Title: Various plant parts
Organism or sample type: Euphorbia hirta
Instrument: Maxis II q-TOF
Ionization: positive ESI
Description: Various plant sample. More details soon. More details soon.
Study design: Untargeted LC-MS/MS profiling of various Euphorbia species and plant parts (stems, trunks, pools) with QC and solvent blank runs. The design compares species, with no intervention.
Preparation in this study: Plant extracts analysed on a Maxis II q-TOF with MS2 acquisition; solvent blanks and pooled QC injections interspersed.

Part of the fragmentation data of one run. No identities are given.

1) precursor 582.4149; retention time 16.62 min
strong (>30%): 167.071 426.316 427.322
medium (5-30%): 81.071 137.134 139.076 168.075 207.102 425.305 428.325
weak (<5%): 95.087 109.101 121.101 123.117 135.116 149.134 181.088 191.178 205.197 233.122 235.135 247.242

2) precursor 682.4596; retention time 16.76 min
strong (>30%): 647.426 665.436
medium (5-30%): 591.363 609.375 648.430 665.544 666.435
weak (<5%): 105.070 109.100 119.089 133.101 147.119 149.135 165.126 409.265 409.386 507.418 535.303 553.309 554.321 607.399 610.383

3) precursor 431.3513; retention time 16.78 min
strong (>30%): 167.071 431.354
medium (5-30%): 165.092 207.103
weak (<5%): 71.087 109.101 111.117 125.134 151.076 165.056 168.074 177.091 179.071 181.085 193.087 203.106 217.126 221.119 235.131 395.370 403.355 413.345

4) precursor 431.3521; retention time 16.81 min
strong (>30%): 167.071 431.355
medium (5-30%): 207.102
weak (<5%): 85.101 111.117 151.076 165.056 165.092 168.074 177.092 179.071 181.087 189.093 191.109 193.087 195.104 203.106 217.123 221.119 235.133 403.358 413.343

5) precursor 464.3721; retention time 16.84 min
strong (>30%): 177.056 195.066 447.349
medium (5-30%): 178.059 196.069 448.351
weak (<5%): 85.103 145.028 347.332 429.374

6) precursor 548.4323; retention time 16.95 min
strong (>30%): 147.044 165.055
medium (5-30%): 177.055 195.066 471.383
weak (<5%): 83.087 91.053 97.101 111.117 119.049 119.083 133.108 135.118 145.029 148.046 149.132 153.163 166.058 178.057 196.068 277.209 472.394

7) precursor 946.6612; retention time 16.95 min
strong (>30%): 229.144 335.259 489.360
medium (5-30%): 109.100 135.118 155.106 173.120 227.130 230.148 243.210 261.223 336.265 423.277 490.363 507.370 946.668
weak (<5%): 121.101 123.115 149.133 369.249 405.260 489.410

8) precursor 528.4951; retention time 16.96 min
strong (>30%): 475.451 493.463
medium (5-30%): 95.086 109.104 123.119 335.332 457.442 476.454 494.464
weak (<5%): 81.070 85.102 88.074 97.103 111.118 124.124 135.121 141.126 165.124 165.162 307.297 357.302 385.332

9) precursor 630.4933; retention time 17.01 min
strong (>30%): 241.071 297.134
medium (5-30%): 147.045 151.075 169.050 195.067 197.082 223.059 242.073 315.141 371.207 427.266
weak (<5%): 71.086 88.083 123.083 169.088 179.068 239.053 240.056 333.247 334.246 483.333

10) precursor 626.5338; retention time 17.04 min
strong (>30%): 261.223 313.274 335.257 573.491
medium (5-30%): 81.071 95.086 109.100 135.115 137.133 149.131 163.149 173.136 177.055 233.227 239.234 243.212 262.224 314.277 317.247 336.260 574.488 591.503

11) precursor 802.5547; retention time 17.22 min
strong (>30%): 802.550
weak (<5%): 87.043 93.071 95.100 117.090 135.114 137.128 145.102 151.088 154.134 163.145 168.830 203.051 283.248 340.285 341.298 342.296 425.372 523.321 600.280 623.523 710.000

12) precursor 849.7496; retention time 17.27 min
strong (>30%): 407.368 425.379
medium (5-30%): 109.101 177.164 189.163 191.179 195.175 203.179 217.195 408.373 426.381
weak (<5%): 95.086 121.100 149.133 163.148 205.195 219.210 231.210 245.226 257.226 297.257 299.272

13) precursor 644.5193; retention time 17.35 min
strong (>30%): 169.121 213.076
medium (5-30%): 139.075 229.068 325.201 343.209 441.370 455.336
weak (<5%): 95.087 109.102 121.103 127.112 167.069 169.085 185.080 195.064 211.058 214.079 230.075 231.089 313.267 456.342

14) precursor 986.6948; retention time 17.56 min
strong (>30%): 269.174 335.257 529.386
medium (5-30%): 149.132 195.137 261.219 270.177 336.260 423.271 530.389 547.395
weak (<5%): 81.070 93.070 95.086 107.085 121.100 133.101 135.116 159.116 243.208 267.157 405.262

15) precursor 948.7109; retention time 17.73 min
strong (>30%): 786.662 787.663 948.711
medium (5-30%): 155.105 255.158 299.149 317.160 335.255 337.274 434.402 508.436
weak (<5%): 109.102 139.112 173.115 261.222 318.162 336.252 435.403 452.414 491.374 615.506 768.650

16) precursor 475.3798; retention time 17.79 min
strong (>30%): 177.056 195.067 475.380
medium (5-30%): 178.058 196.069
weak (<5%): 145.028

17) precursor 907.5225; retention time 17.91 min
strong (>30%): 569.206 629.226 630.229 907.525
medium (5-30%): 570.210 597.199 628.220
weak (<5%): 279.121 541.208 553.210 569.301 596.190 598.208 601.238 631.237 847.503

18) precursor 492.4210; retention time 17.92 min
strong (>30%): 177.055 195.066 475.390
medium (5-30%): 178.059 196.070 476.393
weak (<5%): 71.085 145.030 171.016 223.124 457.388 457.421 474.421 475.298 475.481

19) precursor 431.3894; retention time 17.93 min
strong (>30%): 165.093 431.392
medium (5-30%): 166.096
weak (<5%): 83.086 85.102 97.101 111.117 125.133 139.148 153.164

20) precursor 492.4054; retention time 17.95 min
strong (>30%): 177.055 195.066 475.381
medium (5-30%): 178.059 196.070 476.386
weak (<5%): 145.028 476.436

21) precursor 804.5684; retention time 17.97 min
strong (>30%): 804.572
weak (<5%): 83.086 85.029 109.101 123.114 123.129 127.038 135.119 139.111 149.137 165.130 181.120 208.161 213.172 227.134 338.270 339.287 344.330 395.375 521.305 769.668 797.894

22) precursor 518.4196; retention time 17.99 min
strong (>30%): 177.056 195.066 501.395
medium (5-30%): 137.061 178.061 502.397
weak (<5%): 83.087 97.101 111.119 145.029 179.070 196.070 207.067 300.242

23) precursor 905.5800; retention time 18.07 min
strong (>30%): 905.582
medium (5-30%): 627.281
weak (<5%): 93.070 95.088 113.097 149.131 261.222 567.259 567.304 615.494 626.286 628.291

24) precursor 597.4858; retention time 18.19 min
strong (>30%): 597.494
medium (5-30%): 81.071 93.070 95.089 107.087 109.104 121.100 123.118 133.102 135.116 147.113 149.129 151.110 153.130 163.150 171.121 171.129 177.161 187.144 191.111 201.164 569.490

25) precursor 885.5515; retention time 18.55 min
strong (>30%): 885.554
medium (5-30%): 397.379 593.281 867.542 868.542
weak (<5%): 121.099 135.120 151.074 163.142 167.072 175.148 203.182 233.173 299.132 299.261 339.153 421.248 533.255 592.270 594.278 599.412 849.610

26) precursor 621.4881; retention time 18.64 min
strong (>30%): 195.101 213.113
medium (5-30%): 153.090 161.134 196.104 203.179 227.181 409.386
weak (<5%): 81.074 109.100 119.086 121.102 123.123 133.104 135.118 147.117 149.131 159.119 189.162 285.255 291.202 339.287

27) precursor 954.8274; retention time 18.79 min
strong (>30%): 409.383 469.403
medium (5-30%): 137.132 191.179 205.195 219.211 259.242 410.385 470.408 486.429
weak (<5%): 95.086 109.102 123.117 149.132 151.149 163.148 179.180 203.179 217.196 231.209 271.243 487.428

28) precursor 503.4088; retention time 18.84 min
strong (>30%): 177.055 195.066
medium (5-30%): 178.059 196.069 503.409
weak (<5%): 85.103 113.134 117.032 145.028

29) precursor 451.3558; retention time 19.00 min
strong (>30%): 187.076 451.356
medium (5-30%): 185.098 227.108
weak (<5%): 71.086 111.117 171.078 188.077 197.095 199.076 211.111 213.090 223.111 225.130 239.139 241.123 255.139 311.203 325.216 339.229 395.290 433.343

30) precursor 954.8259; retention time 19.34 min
strong (>30%): 409.382 469.402
medium (5-30%): 177.162 191.179 205.195 219.210 410.385 470.404 486.428
weak (<5%): 78.055 95.085 109.101 137.132 149.132 163.148 192.179 203.179 217.194 231.210 245.225 259.240 487.431
